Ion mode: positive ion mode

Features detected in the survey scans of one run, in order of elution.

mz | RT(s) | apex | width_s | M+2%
267.059 | 58 | 1.5e4 | 7 | -
136.062 | 58 | 7.5e3 | 6 | -
250.077 | 58 | 2.7e3 | 5 | -
299.073 | 59 | 3.0e3 | 4 | -
170.065 | 59 | 9.1e3 | 6 | -
200.075 | 59 | 5.5e3 | 4 | -
301.143 | 60 | 1.1e4 | 3 | -
233.043 | 60 | 5.6e3 | 4 | -
470.184 | 60 | 5.2e3 | 2 | -
399.111 | 60 | 5.0e3 | 3 | -
359.041 | 60 | 4.0e3 | 5 | -
292.083 | 60 | 3.7e3 | 4 | -
86.096 | 60 | 2.0e4 | 3 | -
347.149 | 60 | 1.2e4 | 3 | -
432.239 | 60 | 8.9e3 | 2 | -
319.152 | 60 | 8.8e3 | 1 | -
429.550 | 60 | 8.3e3 | 4 | -
360.181 | 60 | 5.1e3 | 3 | -
229.087 | 60 | 4.8e3 | 4 | -
232.026 | 60 | 3.8e3 | 4 | -
364.139 | 60 | 3.5e3 | 3 | -
265.113 | 60 | 3.1e3 | 2 | -
268.020 | 60 | 3.1e3 | 4 | -
317.114 | 60 | 2.8e3 | 2 | -
234.065 | 60 | 7.3e3 | 3 | -
421.564 | 61 | 5.1e3 | 2 | -
787.021 | 61 | 4.0e3 | 6 | 22
193.068 | 61 | 3.9e3 | 6 | -
657.110 | 61 | 3.0e3 | 6 | -
506.088 | 61 | 2.9e3 | 4 | -
407.110 | 61 | 7.5e3 | 4 | -
749.072 | 61 | 5.4e3 | 6 | 19
356.021 | 61 | 3.2e3 | 5 | -
198.942 | 61 | 1.4e4 | 1 | -
276.068 | 61 | 1.1e4 | 3 | -
194.155 | 61 | 9.7e3 | 4 | -
432.555 | 61 | 4.6e3 | 4 | -
101.950 | 61 | 3.5e3 | 26 | -
132.903 | 61 | 2.8e3 | 77 | -
673.082 | 62 | 1.1e4 | 6 | -
670.078 | 62 | 8.5e3 | 4 | -
667.079 | 62 | 8.0e3 | 5 | -
666.072 | 62 | 4.9e3 | 6 | -
231.042 | 62 | 3.6e3 | 6 | -
335.042 | 62 | 3.6e3 | 5 | -
659.093 | 62 | 3.3e3 | 4 | -
522.062 | 62 | 2.8e3 | 6 | -
655.101 | 62 | 2.6e3 | 5 | -
298.571 | 62 | 2.2e4 | 6 | -
538.126 | 62 | 2.1e4 | 4 | 10
308.583 | 62 | 2.0e4 | 5 | -
307.400 | 62 | 1.6e4 | 3 | -
689.052 | 62 | 1.2e4 | 6 | 17
319.066 | 62 | 9.7e3 | 4 | -
409.083 | 62 | 9.4e3 | 5 | -
338.040 | 62 | 8.9e3 | 4 | -
217.707 | 62 | 7.5e3 | 5 | -
269.566 | 62 | 7.4e3 | 7 | -
651.606 | 62 | 6.5e3 | 4 | -
662.088 | 62 | 5.6e3 | 4 | -
328.053 | 62 | 5.4e3 | 7 | -
447.055 | 62 | 4.9e3 | 4 | -
643.117 | 62 | 4.1e3 | 4 | -
387.006 | 62 | 3.9e3 | 8 | -
347.027 | 62 | 3.8e3 | 9 | -
681.067 | 62 | 3.7e3 | 4 | -
308.262 | 62 | 3.5e3 | 3 | -
257.076 | 62 | 3.4e3 | 5 | -
467.089 | 62 | 2.9e3 | 4 | -
202.371 | 62 | 2.7e3 | 7 | -
689.557 | 62 | 2.7e3 | 4 | -
334.043 | 62 | 1.3e4 | 5 | -
353.016 | 62 | 1.1e4 | 8 | -
269.569 | 62 | 8.1e3 | 2 | -
242.562 | 62 | 5.7e3 | 7 | -
357.076 | 62 | 4.2e3 | 25 | -
379.017 | 62 | 3.8e3 | 8 | -
405.002 | 62 | 3.4e3 | 9 | -
322.519 | 62 | 2.9e3 | 7 | -
441.729 | 62 | 2.8e3 | 4 | -
329.053 | 62 | 2.8e3 | 5 | -
364.003 | 63 | 4.8e3 | 6 | -
394.015 | 63 | 5.5e3 | 9 | -
412.987 | 63 | 5.5e3 | 10 | -
356.018 | 63 | 3.3e3 | 2 | -
393.521 | 63 | 2.8e3 | 9 | -
241.156 | 64 | 7.4e3 | 7 | -
165.047 | 64 | 4.3e3 | 52 | -
261.057 | 64 | 2.7e3 | 4 | -
189.007 | 66 | 4.6e3 | 3 | -
271.151 | 66 | 3.7e3 | 4 | -
375.223 | 66 | 2.7e3 | 4 | -
236.073 | 67 | 1.5e4 | 5 | -
128.951 | 67 | 1.4e4 | 336 | -
257.979 | 67 | 1.0e4 | 6 | -
108.536 | 68 | 4.4e3 | 8 | -
141.958 | 69 | 1.8e4 | 77 | -
158.961 | 69 | 4.7e3 | 15 | -
311.122 | 69 | 3.5e3 | 5 | -
275.984 | 69 | 2.7e3 | 3 | -
255.942 | 69 | 8.8e3 | 7 | -
325.919 | 70 | 3.0e3 | 23 | -
280.092 | 70 | 4.8e3 | 6 | -
485.197 | 70 | 2.9e3 | 5 | -
255.945 | 71 | 9.0e3 | 6 | -
218.151 | 71 | 6.5e3 | 11 | -
257.975 | 71 | 1.1e4 | 11 | -
130.966 | 71 | 9.8e3 | 77 | -
236.992 | 71 | 3.0e3 | 4 | -
139.987 | 73 | 4.1e3 | 88 | -
257.072 | 74 | 4.0e3 | 4 | -
274.110 | 74 | 3.6e3 | 5 | -
231.907 | 74 | 3.8e3 | 13 | -
154.990 | 74 | 7.8e3 | 145 | -
119.035 | 74 | 5.4e3 | 5 | -
257.069 | 74 | 4.8e3 | 7 | -
513.132 | 74 | 3.4e3 | 8 | 15
352.056 | 74 | 3.3e3 | 4 | -
218.974 | 75 | 2.7e3 | 13 | -
255.000 | 75 | 4.3e3 | 10 | -
223.029 | 75 | 3.0e3 | 5 | -
348.069 | 76 | 1.9e4 | 6 | -
231.910 | 76 | 3.7e3 | 3 | -
279.907 | 76 | 2.8e3 | 15 | -
221.093 | 77 | 3.0e3 | 3 | -
241.153 | 77 | 4.6e3 | 3 | -
218.145 | 78 | 1.2e4 | 4 | -
254.997 | 79 | 4.3e3 | 2 | -
316.052 | 79 | 4.0e3 | 53 | -
195.962 | 79 | 5.3e3 | 6 | -
263.928 | 79 | 2.9e3 | 32 | -
255.945 | 79 | 9.9e3 | 10 | -
226.154 | 80 | 3.8e3 | 6 | -
271.920 | 80 | 3.0e3 | 5 | -
239.966 | 80 | 3.9e3 | 4 | -
282.907 | 80 | 2.9e3 | 14 | -
173.001 | 80 | 4.0e3 | 23 | -
308.955 | 80 | 3.4e3 | 18 | -
110.008 | 80 | 1.6e4 | 76 | -
298.042 | 80 | 5.2e3 | 26 | -
215.092 | 81 | 7.1e3 | 123 | -
380.113 | 81 | 5.5e3 | 5 | -
130.017 | 81 | 4.2e3 | 49 | -
258.979 | 81 | 2.7e3 | 25 | -
255.000 | 81 | 4.2e3 | 6 | -
272.933 | 81 | 4.5e3 | 25 | -
291.964 | 81 | 3.7e3 | 23 | -
216.083 | 81 | 2.8e3 | 3 | -
274.965 | 82 | 4.9e3 | 25 | -
241.995 | 82 | 2.8e3 | 6 | -
257.979 | 82 | 1.3e4 | 4 | -
216.089 | 82 | 2.6e3 | 3 | -
289.926 | 82 | 6.0e3 | 49 | -
241.156 | 84 | 4.9e3 | 15 | -
255.942 | 85 | 7.5e3 | 3 | -
199.188 | 85 | 2.7e3 | 60 | -
258.133 | 86 | 4.1e3 | 2 | -
239.966 | 86 | 3.4e3 | 2 | -
322.054 | 87 | 7.8e3 | 8 | -
368.052 | 87 | 6.6e3 | 7 | -
135.030 | 87 | 7.5e3 | 6 | -
239.013 | 87 | 2.8e3 | 7 | -
216.017 | 87 | 3.9e3 | 4 | -
258.130 | 87 | 3.6e3 | 3 | -
621.119 | 88 | 1.1e4 | 5 | 9
193.003 | 88 | 1.0e4 | 7 | -
638.111 | 88 | 9.2e3 | 5 | 8
370.027 | 88 | 6.5e3 | 7 | -
369.012 | 88 | 5.0e3 | 7 | -
222.040 | 88 | 4.6e3 | 5 | -
422.100 | 88 | 4.6e3 | 4 | -
183.540 | 88 | 3.1e3 | 7 | -
485.033 | 88 | 2.8e3 | 7 | -
371.051 | 88 | 1.8e4 | 7 | 4
412.077 | 88 | 1.8e4 | 7 | -
159.027 | 88 | 1.7e4 | 8 | -
429.067 | 88 | 1.2e4 | 7 | -
229.155 | 88 | 9.5e3 | 6 | -
269.086 | 88 | 9.3e3 | 7 | -
237.989 | 88 | 6.8e3 | 7 | -
154.021 | 88 | 6.4e3 | 7 | -
337.062 | 88 | 5.6e3 | 7 | -
413.086 | 88 | 4.1e3 | 7 | -
499.985 | 88 | 3.5e3 | 7 | -
234.028 | 88 | 3.1e3 | 7 | -
285.100 | 88 | 2.7e3 | 5 | -
673.085 | 88 | 2.7e3 | 5 | -
119.035 | 88 | 1.3e4 | 7 | -
205.021 | 88 | 5.8e3 | 6 | -
388.041 | 88 | 5.3e3 | 7 | -
396.099 | 88 | 4.7e3 | 6 | 18
501.008 | 88 | 2.8e3 | 7 | -
482.998 | 89 | 9.0e3 | 7 | -
239.962 | 89 | 2.9e3 | 2 | -
258.133 | 89 | 4.0e3 | 4 | -
198.941 | 91 | 1.4e4 | 1 | -
88.023 | 91 | 1.1e4 | 1 | -
77.038 | 91 | 1.0e4 | 2 | -
318.880 | 91 | 1.0e4 | 2 | -
280.099 | 91 | 9.8e3 | 3 | -
100.112 | 91 | 6.6e3 | 1 | -
151.035 | 91 | 6.6e3 | 13 | -
297.924 | 91 | 5.4e3 | 1 | -
467.021 | 91 | 3.6e3 | 7 | -
301.921 | 91 | 2.7e3 | 1 | -
275.990 | 92 | 3.1e3 | 5 | -
239.966 | 92 | 4.1e3 | 2 | -
241.995 | 93 | 2.7e3 | 5 | -
236.070 | 94 | 1.8e4 | 7 | -
239.969 | 95 | 4.1e3 | 4 | -
236.073 | 96 | 1.8e4 | 3 | -
308.952 | 96 | 3.3e3 | 2 | -
216.086 | 96 | 3.1e3 | 10 | -
139.985 | 97 | 3.5e3 | 3 | -
279.907 | 97 | 2.9e3 | 28 | -
282.907 | 97 | 3.0e3 | 8 | -
216.089 | 97 | 2.8e3 | 4 | -
182.985 | 98 | 2.9e3 | 60 | -
185.559 | 98 | 3.7e3 | 51 | -
255.945 | 98 | 1.0e4 | 13 | -
231.907 | 98 | 4.3e3 | 37 | -
218.974 | 99 | 2.7e3 | 8 | -
236.992 | 99 | 3.0e3 | 3 | -
325.919 | 99 | 2.9e3 | 15 | -
255.942 | 99 | 9.7e3 | 2 | -
274.965 | 100 | 5.1e3 | 23 | -
275.987 | 100 | 3.5e3 | 10 | -
257.975 | 101 | 1.3e4 | 8 | -
325.915 | 101 | 2.8e3 | 12 | -
290.086 | 101 | 2.7e3 | 6 | -
344.875 | 101 | 2.6e3 | 50 | -
171.992 | 102 | 3.3e3 | 63 | -
159.968 | 102 | 1.4e4 | 76 | -
255.000 | 102 | 5.0e3 | 14 | -
308.956 | 102 | 3.7e3 | 9 | -
236.070 | 102 | 1.8e4 | 5 | -
108.536 | 102 | 6.0e3 | 42 | -
357.078 | 102 | 3.4e3 | 32 | -
146.029 | 103 | 3.3e3 | 47 | -
147.989 | 103 | 3.3e3 | 52 | -
187.056 | 103 | 1.4e4 | 51 | -
291.964 | 103 | 4.0e3 | 25 | -
203.034 | 103 | 2.1e4 | 50 | -
220.023 | 103 | 1.4e4 | 23 | -
290.944 | 103 | 1.3e4 | 49 | -
338.948 | 103 | 3.6e3 | 47 | -
118.122 | 104 | 1.0e4 | 48 | -
162.007 | 104 | 6.5e3 | 51 | -
204.045 | 104 | 4.2e3 | 24 | -
257.979 | 104 | 1.3e4 | 19 | -
308.954 | 104 | 3.6e3 | 10 | -
254.997 | 105 | 4.7e3 | 2 | -
173.001 | 105 | 3.5e3 | 8 | -
160.987 | 105 | 1.7e4 | 51 | -
79.018 | 105 | 1.2e4 | 52 | -
291.060 | 105 | 1.2e4 | 3 | -
334.024 | 105 | 4.8e3 | 2 | -
263.928 | 105 | 3.0e3 | 17 | -
241.995 | 105 | 2.7e3 | 2 | -
293.073 | 105 | 4.7e3 | 5 | -
262.163 | 105 | 3.3e3 | 4 | -
275.073 | 106 | 1.7e4 | 4 | -
159.027 | 106 | 6.6e3 | 6 | -
629.099 | 106 | 2.8e3 | 3 | -
145.001 | 106 | 5.2e3 | 52 | -
250.080 | 106 | 4.5e3 | 7 | -
134.117 | 107 | 2.0e4 | 7 | -
309.168 | 107 | 3.7e3 | 3 | -
258.979 | 107 | 2.8e3 | 15 | -
328.141 | 107 | 3.4e3 | 3 | -
350.658 | 108 | 6.2e3 | 3 | -
920.274 | 108 | 4.8e3 | 3 | -
271.920 | 108 | 2.9e3 | 4 | -
218.977 | 108 | 2.6e3 | 3 | -
200.995 | 108 | 2.6e3 | 52 | -
195.959 | 109 | 3.9e3 | 3 | -
285.667 | 109 | 4.6e3 | 3 | -
258.130 | 109 | 4.0e3 | 13 | -
171.995 | 109 | 2.7e3 | 3 | -
412.256 | 109 | 4.5e3 | 3 | -
322.047 | 109 | 3.3e3 | 3 | -
605.136 | 109 | 2.9e3 | 3 | -
297.106 | 109 | 2.8e3 | 3 | -
570.325 | 109 | 2.6e3 | 3 | -
385.224 | 109 | 5.4e3 | 2 | -
246.206 | 110 | 4.9e3 | 3 | -
192.065 | 110 | 2.1e4 | 3 | -
146.059 | 110 | 1.1e4 | 3 | -
209.091 | 110 | 1.1e4 | 3 | -
272.936 | 110 | 4.5e3 | 4 | -
174.054 | 110 | 4.3e3 | 4 | -
594.300 | 110 | 4.2e3 | 3 | -
603.260 | 111 | 7.2e3 | 3 | -
321.108 | 111 | 5.0e3 | 2 | -
145.004 | 111 | 4.0e3 | 3 | -
499.116 | 111 | 3.4e3 | 3 | -
167.012 | 111 | 8.3e3 | 24 | -
351.163 | 111 | 3.3e3 | 2 | -
486.550 | 111 | 2.8e3 | 2 | -
467.576 | 112 | 3.2e3 | 2 | -
244.216 | 112 | 2.9e3 | 3 | -
401.700 | 112 | 2.7e3 | 2 | -
668.031 | 112 | 1.9e4 | 2 | -
334.520 | 112 | 1.1e4 | 2 | -
278.071 | 112 | 1.0e4 | 2 | -
338.046 | 112 | 1.0e4 | 2 | -
652.062 | 112 | 7.1e3 | 2 | -
375.552 | 112 | 6.4e3 | 2 | -
330.058 | 112 | 6.0e3 | 3 | -
280.674 | 112 | 5.7e3 | 2 | -
383.010 | 112 | 5.7e3 | 3 | -
263.354 | 112 | 4.3e3 | 2 | -
560.339 | 112 | 4.2e3 | 3 | -
271.670 | 112 | 3.4e3 | 3 | -
660.571 | 112 | 2.9e3 | 2 | -
380.020 | 112 | 2.8e3 | 2 | -
374.008 | 112 | 2.8e3 | 2 | -
389.024 | 112 | 2.7e3 | 2 | -
136.062 | 112 | 2.0e4 | 3 | -
691.059 | 112 | 1.0e4 | 1 | -
388.010 | 112 | 9.4e3 | 2 | -
397.013 | 112 | 7.1e3 | 2 | -
675.090 | 112 | 4.8e3 | 2 | -
367.562 | 112 | 4.3e3 | 2 | -
582.320 | 112 | 4.0e3 | 2 | -
347.045 | 112 | 3.8e3 | 1 | -
413.203 | 112 | 3.6e3 | 4 | -
269.358 | 112 | 3.1e3 | 2 | -
672.091 | 112 | 3.0e3 | 2 | -
396.504 | 112 | 2.7e3 | 2 | -
556.005 | 113 | 8.1e3 | 2 | -
518.055 | 113 | 7.6e3 | 2 | -
307.062 | 113 | 5.5e3 | 2 | -
363.035 | 113 | 4.9e3 | 2 | -
324.060 | 113 | 4.7e3 | 3 | -
405.010 | 113 | 3.9e3 | 2 | -
420.079 | 113 | 3.8e3 | 2 | -
396.004 | 113 | 3.2e3 | 2 | -
252.110 | 113 | 3.0e3 | 5 | -
124.087 | 113 | 3.0e3 | 8 | -
574.125 | 113 | 3.0e3 | 2 | -
300.683 | 113 | 2.9e3 | 2 | -
574.015 | 113 | 2.6e3 | 3 | -
153.041 | 113 | 9.4e3 | 2 | -
335.057 | 113 | 8.6e3 | 2 | -
247.167 | 113 | 3.2e3 | 5 | -
454.182 | 113 | 2.8e3 | 2 | -
310.176 | 113 | 2.1e4 | 6 | -
498.554 | 113 | 2.0e4 | 2 | -
707.052 | 113 | 8.2e3 | 2 | -
517.526 | 113 | 6.6e3 | 2 | -
490.568 | 113 | 6.5e3 | 2 | -
462.004 | 113 | 3.0e3 | 2 | -
455.545 | 113 | 3.0e3 | 2 | -
509.541 | 113 | 2.8e3 | 2 | -
651.073 | 113 | 2.7e3 | 3 | -
487.577 | 114 | 7.9e3 | 2 | -
506.550 | 114 | 5.6e3 | 2 | -
958.147 | 114 | 3.1e3 | 3 | -
716.390 | 114 | 2.9e3 | 2 | -
493.296 | 114 | 2.9e3 | 2 | -
254.161 | 114 | 9.3e3 | 2 | -
279.092 | 114 | 7.8e3 | 94 | -
468.066 | 114 | 5.7e3 | 5 | -
272.021 | 114 | 4.3e3 | 3 | -
486.284 | 114 | 4.1e3 | 3 | -
506.013 | 114 | 2.8e3 | 2 | -
91.054 | 114 | 1.6e4 | 3 | -
267.029 | 114 | 1.3e4 | 3 | -
263.071 | 114 | 1.2e4 | 4 | -
131.049 | 114 | 1.1e4 | 2 | -
333.991 | 114 | 1.1e4 | 3 | -
188.067 | 114 | 9.8e3 | 3 | -
302.001 | 114 | 8.7e3 | 3 | -
234.059 | 114 | 8.7e3 | 3 | -
572.135 | 114 | 8.5e3 | 2 | -
692.046 | 114 | 7.8e3 | 2 | -
487.040 | 114 | 7.7e3 | 3 | -
453.065 | 114 | 7.0e3 | 2 | -
245.061 | 114 | 6.0e3 | 3 | -
346.527 | 114 | 5.9e3 | 2 | -
391.093 | 114 | 5.3e3 | 2 | -
935.125 | 114 | 4.3e3 | 3 | -
117.057 | 114 | 4.2e3 | 3 | -
286.574 | 114 | 4.0e3 | 2 | -
676.071 | 114 | 3.0e3 | 1 | -
388.085 | 114 | 2.8e3 | 1 | -
107.049 | 114 | 2.8e3 | 3 | -
388.501 | 114 | 2.6e3 | 2 | -
102.047 | 114 | 1.7e4 | 3 | -
119.072 | 114 | 1.4e4 | 3 | -
204.034 | 114 | 1.0e4 | 3 | -
93.070 | 114 | 8.8e3 | 3 | -
77.038 | 114 | 7.9e3 | 3 | -
534.192 | 114 | 4.3e3 | 2 | -
210.051 | 114 | 4.2e3 | 3 | -
233.552 | 114 | 3.8e3 | 3 | -
352.000 | 114 | 3.7e3 | 3 | -
247.128 | 114 | 3.3e3 | 1 | -
467.078 | 114 | 3.0e3 | 1 | -
